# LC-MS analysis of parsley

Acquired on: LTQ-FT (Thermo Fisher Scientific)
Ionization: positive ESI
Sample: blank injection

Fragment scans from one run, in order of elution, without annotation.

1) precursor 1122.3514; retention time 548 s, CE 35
678.2446:3
778.3043:10
779.0190:11
878.2927:10
879.1165:3
890.0975:21
891.1351:5
990.1451:100
990.9287:17
1113.7977:7

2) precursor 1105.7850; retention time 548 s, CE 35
1062.7671:100

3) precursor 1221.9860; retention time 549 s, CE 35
542.9092:3
767.1667:4
778.0340:7
846.4142:4
866.1667:3
878.1890:28
890.1260:13
891.1669:4
978.0608:23
990.1837:68
1070.1300:7
1090.1079:100
1091.1191:17
1202.2417:5

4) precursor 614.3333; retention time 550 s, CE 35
439.2623:11
534.8116:11
564.7156:8
568.0248:100
570.1136:17
570.9257:16
577.8818:21
581.4705:11
588.7014:21
590.7891:23
593.3400:35
595.6190:62
596.6761:13
605.8162:33

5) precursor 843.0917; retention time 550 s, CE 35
734.9965:100
795.6299:23
796.6998:17
797.5935:68
821.5844:48
823.8917:100
824.7913:65

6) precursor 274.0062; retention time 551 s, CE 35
161.1594:17
171.2165:12
175.0812:11
190.9551:10
204.2488:10
216.1757:10
229.7919:20
230.9637:15
233.0248:100
250.8404:14
255.0859:59
255.9719:31
257.1968:35
264.3152:13

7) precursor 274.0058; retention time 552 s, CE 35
123.8572:10
147.1862:8
185.1141:21
187.1074:14
188.9127:18
218.2015:10
228.0900:14
231.0306:26
231.7895:14
232.8474:87
255.3105:18
256.0132:100
257.1872:10
258.2346:11

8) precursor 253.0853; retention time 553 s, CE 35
133.1175:7
147.1355:7
150.9852:26
175.0761:13
177.0477:6
197.0954:14
207.2018:6
211.0003:13
211.9035:27
217.2157:6
225.0239:34
229.8475:8
235.1327:100
237.9925:19

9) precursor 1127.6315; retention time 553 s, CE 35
1082.5723:41
1084.3500:69
1108.6743:100

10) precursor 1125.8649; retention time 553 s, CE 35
1079.6367:100

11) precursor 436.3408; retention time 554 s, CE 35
149.0551:9
390.9893:100
394.7305:4
408.1394:4
418.0044:8
419.1721:3

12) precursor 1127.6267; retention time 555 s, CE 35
988.2734:53
1047.5060:100

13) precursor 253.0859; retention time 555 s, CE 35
123.0951:9
128.8291:8
151.0198:57
175.1174:6
176.9027:9
194.9240:8
197.1295:36
211.0711:8
212.0272:41
225.2417:28
231.8627:7
234.9838:100
238.1735:5
240.9151:6

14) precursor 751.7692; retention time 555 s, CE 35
605.3069:100
615.4442:49
617.9418:26
715.0251:46
734.2143:22
743.8536:75

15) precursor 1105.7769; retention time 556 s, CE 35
429.6987:100

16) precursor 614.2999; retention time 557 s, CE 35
284.8894:31
287.2515:30
334.3554:28
475.8601:19
525.8458:32
531.5496:38
556.1746:29
561.1770:69
569.2416:58
572.7617:95
582.9523:43
586.6492:100
590.7570:36
595.8140:71

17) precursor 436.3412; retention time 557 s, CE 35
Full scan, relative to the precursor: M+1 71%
356.9521:3
391.0146:100
395.2648:4
417.9578:4
419.0448:4

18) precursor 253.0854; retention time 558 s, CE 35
146.9444:10
151.0672:35
174.9843:14
176.9604:29
196.9460:22
207.1283:11
212.0699:23
223.9831:8
225.2813:40
225.8957:9
231.8380:21
234.9895:100
238.2439:10
251.0010:8

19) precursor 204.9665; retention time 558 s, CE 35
116.9925:9
148.1429:13
148.9198:14
158.9459:91
161.0007:50
163.1136:50
164.0127:100
176.1782:12
177.0198:46
179.0802:9
180.9197:25
181.7946:38
187.0793:49
189.9332:48

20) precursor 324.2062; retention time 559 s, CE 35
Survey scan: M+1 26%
212.1175:3
268.1462:100

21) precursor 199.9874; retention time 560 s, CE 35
158.8873:100
182.0653:4

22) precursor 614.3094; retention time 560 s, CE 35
216.7556:13
543.2260:65
567.9386:16
574.9874:13
579.2609:41
583.7324:30
589.3132:18
595.7869:21
596.6636:69
599.9384:11
601.5823:100
604.0168:25

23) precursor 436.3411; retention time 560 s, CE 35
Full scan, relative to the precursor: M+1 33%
260.2515:3
366.0907:5
390.4424:15
391.1775:100
395.1654:3
418.1523:4
419.4093:6

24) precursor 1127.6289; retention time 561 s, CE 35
1081.2507:23
1083.3280:100

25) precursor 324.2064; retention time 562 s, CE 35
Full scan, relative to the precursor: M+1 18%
212.1017:3
268.1745:100

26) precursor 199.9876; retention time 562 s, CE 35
158.8694:100
181.8937:4

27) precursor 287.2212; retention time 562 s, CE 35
125.1515:9
199.1492:7
205.1830:8
211.2475:8
222.7521:18
225.0072:56
230.2677:7
233.0724:8
240.9973:17
243.1034:21
245.2698:13
246.0343:54
263.9778:15
269.2024:100

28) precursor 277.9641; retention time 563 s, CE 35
161.0357:8
193.1806:4
219.1253:3
221.9523:3
231.1597:7
235.2273:100
236.2668:14
236.9600:39
260.0355:16

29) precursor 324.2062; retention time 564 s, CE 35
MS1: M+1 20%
212.1143:4
268.1986:100

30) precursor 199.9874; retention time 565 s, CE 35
158.8352:100
182.0154:4

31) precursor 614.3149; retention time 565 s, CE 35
301.3772:8
527.8206:8
565.6265:16
567.8068:8
573.0561:7
578.5932:23
579.2433:100
593.0406:13
594.0568:47
596.2559:39
596.9540:41
599.3965:8
604.2884:11
611.4092:6

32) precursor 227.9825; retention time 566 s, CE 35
186.9192:100
210.0375:4

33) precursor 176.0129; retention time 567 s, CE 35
130.0320:12
134.9768:60
136.9244:4
147.9686:17
153.0340:7
157.9458:100

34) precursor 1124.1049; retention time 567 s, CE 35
870.8779:24
878.1190:12
879.8334:100
891.1375:22
892.1089:64
901.6438:45
990.9875:13
992.2637:9
1088.4453:38
1106.0605:26
1106.6864:45

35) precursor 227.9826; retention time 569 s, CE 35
186.9687:100

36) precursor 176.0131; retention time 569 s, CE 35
130.0000:11
135.0100:65
148.0314:12
153.0798:5
157.9201:100

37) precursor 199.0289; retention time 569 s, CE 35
69.0091:23
81.0724:21
83.0375:35
93.0196:17
94.9722:17
97.0445:35
100.1087:14
107.0587:18
111.0567:23
113.9598:12
121.0712:21
157.9772:100
163.0951:10
181.1461:10

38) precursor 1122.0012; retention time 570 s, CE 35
583.1992:5
678.1630:6
766.1782:3
778.0582:14
790.9910:4
871.0519:4
878.1462:36
879.0970:7
890.1327:34
891.4484:4
970.2891:10
990.1880:100
991.3164:11
1122.0084:39

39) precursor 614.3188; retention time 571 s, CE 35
269.0535:14
452.9808:9
477.6624:12
523.7900:11
546.0876:44
568.0291:72
569.1786:28
570.6422:40
571.8253:19
579.4308:23
586.0516:18
589.4955:29
595.9799:83
596.8093:100

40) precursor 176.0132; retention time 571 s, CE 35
129.8902:7
134.9961:54
136.9223:7
148.0914:16
152.8895:10
155.0439:4
157.8802:100
159.1496:4

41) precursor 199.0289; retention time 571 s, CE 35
68.9748:20
79.0556:7
80.9730:13
83.0300:27
86.1137:7
93.0179:11
95.0423:16
96.9997:30
100.0015:11
107.0504:22
114.1411:6
121.0825:13
157.9443:100
181.1562:8

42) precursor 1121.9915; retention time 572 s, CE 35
666.0825:6
667.2080:8
764.4534:4
765.9247:7
778.2515:12
779.2269:4
790.2722:6
878.1895:42
879.1451:8
890.1636:33
990.1504:100
991.2556:13
1076.7151:4

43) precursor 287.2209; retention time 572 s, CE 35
123.8535:14
163.1945:15
174.9456:15
185.1913:19
187.1415:33
189.0905:13
199.2114:21
217.1548:13
223.0171:44
225.0807:54
245.9891:100
251.9976:23
266.2947:30
269.2686:83

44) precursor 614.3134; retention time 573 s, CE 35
304.2179:7
356.2175:11
509.5472:17
518.3746:12
523.9972:21
568.0369:50
568.6441:43
574.6136:27
585.7288:18
588.1569:58
591.6328:10
595.9549:100
597.0294:23
611.8753:29

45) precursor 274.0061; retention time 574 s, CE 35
100.9241:13
159.0292:20
160.1904:52
175.9749:41
184.9373:26
187.1519:15
189.1763:38
228.1548:60
242.0300:16
246.1878:41
246.9747:100
249.7502:14
251.1488:11
260.3219:34

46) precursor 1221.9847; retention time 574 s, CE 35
666.0569:6
667.2076:3
755.2425:4
766.1168:7
778.2130:10
866.1228:3
878.2023:17
890.1149:16
891.1521:6
978.0792:25
990.1672:39
1090.1215:100

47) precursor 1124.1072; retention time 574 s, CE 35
990.0854:25
991.1622:64
1105.5446:100

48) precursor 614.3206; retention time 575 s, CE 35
314.1406:40
405.6961:18
413.8901:13
455.9105:27
518.2873:18
520.8325:14
528.6782:13
548.6484:23
553.2000:15
567.8759:13
583.4408:13
595.7092:100
596.8155:56
599.9371:46

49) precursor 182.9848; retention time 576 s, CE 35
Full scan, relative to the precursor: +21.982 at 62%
141.8636:100

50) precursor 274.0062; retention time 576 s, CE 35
118.9459:11
145.0926:26
151.9250:16
201.0529:26
216.0879:16
228.1583:14
230.2071:17
231.0141:25
233.0594:100
245.2773:18
246.2351:22
251.0372:29
252.8535:14
256.2823:63

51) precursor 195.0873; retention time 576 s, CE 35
89.0017:11
109.9656:4
132.9056:11
138.0266:100
151.0680:8
153.9757:6
177.0352:25

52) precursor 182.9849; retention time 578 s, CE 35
141.8401:100

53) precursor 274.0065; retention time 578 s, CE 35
87.0503:11
149.1288:13
171.0448:36
173.1205:17
177.1977:10
205.0799:16
214.9690:13
228.2190:16
232.1967:14
232.8370:100
250.9041:23
256.1578:69
256.9762:15
265.0849:36

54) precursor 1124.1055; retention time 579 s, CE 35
675.5352:13
891.1775:100
990.4261:23
991.3044:23
991.9893:43
992.7163:6
1013.5890:37
1080.6450:14

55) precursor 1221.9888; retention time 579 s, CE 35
767.1534:3
778.1957:8
858.3918:4
866.0873:6
867.0880:7
878.2207:27
890.1207:14
978.0417:20
990.1622:38
1070.0198:7
1090.1580:100
1091.4783:4
1108.5272:3

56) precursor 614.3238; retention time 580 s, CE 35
374.8654:16
485.2030:10
488.6829:45
524.9492:25
567.6412:32
568.7209:20
569.6088:14
570.9484:11
572.8893:33
595.7874:100
596.6675:11
598.8094:24
599.9582:12
605.4856:31

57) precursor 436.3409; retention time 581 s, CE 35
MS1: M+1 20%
149.0787:3
390.4048:11
391.0923:100
395.1527:8
417.9873:7

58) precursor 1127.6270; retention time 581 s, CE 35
998.8367:100
1066.3201:98
1109.8474:23
1123.9532:37

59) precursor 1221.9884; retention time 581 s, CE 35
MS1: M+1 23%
778.1325:11
779.0321:4
866.2477:5
878.1302:17
878.9701:5
890.2634:29
891.4028:4
977.9828:23
978.8945:6
980.2737:5
990.1428:50
991.3555:4
1090.1923:100
1091.3638:10

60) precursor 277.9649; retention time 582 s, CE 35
232.0108:5
235.1551:100
236.1482:22
237.0206:41
254.8072:5
260.0749:13

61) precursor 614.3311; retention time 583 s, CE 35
288.8453:10
463.2822:14
525.6954:48
532.9376:11
546.7228:13
549.7222:14
567.8037:52
570.0459:33
572.6910:100
577.8804:40
585.6594:64
595.9682:82
596.8920:30

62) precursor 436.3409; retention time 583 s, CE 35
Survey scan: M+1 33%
148.8617:3
260.2720:3
278.9781:3
390.4311:16
391.0845:100

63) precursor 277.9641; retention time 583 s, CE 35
221.1884:5
235.1454:100
236.1894:10
236.9449:44
259.3004:4
259.9448:11
263.1124:5

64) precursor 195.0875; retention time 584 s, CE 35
89.0453:9
133.0479:12
137.9731:100
151.0435:4
176.9632:18

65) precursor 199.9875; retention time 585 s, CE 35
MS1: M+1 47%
158.8912:100
182.0014:5

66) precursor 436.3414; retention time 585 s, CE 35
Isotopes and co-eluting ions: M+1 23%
391.0305:100
394.9633:9
417.9383:9
419.1910:4

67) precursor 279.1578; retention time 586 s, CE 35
95.0930:5
149.0620:30
166.9416:19
201.1444:6
204.8570:100
219.2305:5
233.1801:8
234.9254:5
236.8184:12
237.8625:17
261.0499:25
270.1551:5

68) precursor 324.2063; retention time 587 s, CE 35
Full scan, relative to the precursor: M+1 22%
268.1703:100

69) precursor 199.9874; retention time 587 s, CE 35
158.8874:100
182.0295:4

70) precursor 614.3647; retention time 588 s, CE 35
307.6903:46
355.1213:13
362.2856:23
465.4662:48
528.1209:16
552.5331:31
556.4450:49
569.6733:19
573.4750:67
575.0988:57
577.9008:81
586.6077:20
595.6143:100
596.8053:68

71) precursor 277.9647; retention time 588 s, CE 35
221.8376:3
231.9799:5
235.2553:100
237.0563:35
260.1013:12

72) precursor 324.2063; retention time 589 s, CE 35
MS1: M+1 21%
212.1652:3
268.1627:100

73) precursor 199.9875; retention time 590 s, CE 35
158.8559:100
182.0455:4

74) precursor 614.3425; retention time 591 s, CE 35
283.1053:32
358.7927:25
516.2853:41
541.7606:59
561.3929:32
565.9190:28
567.8785:23
572.8634:67
586.6128:36
595.3819:22
596.3460:100
597.1786:30
604.7346:28
605.4044:45

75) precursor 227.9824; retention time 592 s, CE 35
186.8862:100

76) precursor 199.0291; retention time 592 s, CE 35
66.9659:11
69.0378:21
81.0062:17
83.0580:41
92.9763:13
95.0473:20
96.9585:34
100.1368:10
107.0949:24
111.0624:40
121.0034:25
128.1476:13
157.9615:100
181.0280:18

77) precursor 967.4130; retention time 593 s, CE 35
745.4153:23
757.0120:24
805.3625:46
874.8273:12
905.5906:29
923.4370:43
924.6828:11
949.7615:75
960.5871:22
962.9899:100

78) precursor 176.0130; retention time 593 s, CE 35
130.0015:20
133.0259:3
134.8642:69
136.8312:4
148.0682:10
158.0367:100

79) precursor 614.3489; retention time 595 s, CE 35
462.5002:22
463.1187:18
485.2800:47
515.8348:11
524.4876:26
561.8995:46
567.3632:35
568.7512:100
572.8869:16
596.6599:31
599.0484:37
604.7789:60
606.7715:18

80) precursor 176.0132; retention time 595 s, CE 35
130.0501:11
133.0660:4
134.8737:60
148.0312:19
153.0402:5
158.0476:100

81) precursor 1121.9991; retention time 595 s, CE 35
624.2166:5
646.4286:4
677.9930:6
766.1362:7
778.0498:15
778.9912:11
870.1270:3
878.1399:39
890.0581:28
891.1932:8
990.2141:100
991.2229:18
1110.4011:3

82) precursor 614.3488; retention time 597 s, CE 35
483.3706:7
509.0291:14
515.7350:21
523.8321:19
524.7718:22
557.3521:42
567.4352:46
570.6989:47
571.9734:5
573.7081:12
593.8330:100
596.1400:84
599.3642:11
605.7834:74

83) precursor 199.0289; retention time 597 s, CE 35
69.0008:23
78.9713:15
80.9786:27
82.9791:48
93.0731:20
95.0175:35
96.9465:58
107.0293:28
111.0898:31
114.0739:20
121.0293:30
125.1249:12
158.0164:100
181.1439:16

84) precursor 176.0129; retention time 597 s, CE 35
130.0169:14
132.9662:5
135.0496:59
136.9038:5
152.9564:13
158.0084:100

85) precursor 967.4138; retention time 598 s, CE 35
785.3965:86
948.9468:100
955.9013:85

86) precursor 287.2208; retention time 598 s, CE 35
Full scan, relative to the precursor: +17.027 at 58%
124.9362:31
157.1586:16
171.0390:14
184.9680:11
189.1159:21
198.9381:12
201.0445:12
222.8813:17
225.0436:50
242.1315:31
243.2638:10
246.0469:25
269.2403:100
270.1753:11

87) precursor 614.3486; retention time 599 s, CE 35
289.3470:31
480.6617:16
526.3418:16
551.3682:12
567.6436:38
569.0710:18
570.8059:61
573.2580:36
591.5911:12
593.5820:24
595.7867:16
596.6763:100
605.4716:56
611.8294:35

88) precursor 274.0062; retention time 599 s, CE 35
159.0548:13
175.1561:8
200.0804:7
215.0712:15
228.2477:9
230.2418:6
232.0839:44
232.9898:100
244.2214:7
245.2898:15
250.7305:19
256.1814:64
258.2282:11
265.0190:12

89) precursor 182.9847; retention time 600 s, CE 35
141.8499:100

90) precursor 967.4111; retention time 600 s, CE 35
842.0681:29
862.2449:38
888.7578:14
903.9237:21
921.5114:52
924.5770:21
946.9083:15
949.0240:87
956.3149:24
965.3810:100

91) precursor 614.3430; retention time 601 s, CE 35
476.1599:33
499.1246:16
550.8691:16
554.7812:36
560.0705:19
563.8076:42
567.7029:17
568.7329:27
570.9451:66
572.3456:33
573.3323:53
595.2122:82
595.8773:100
601.1713:26
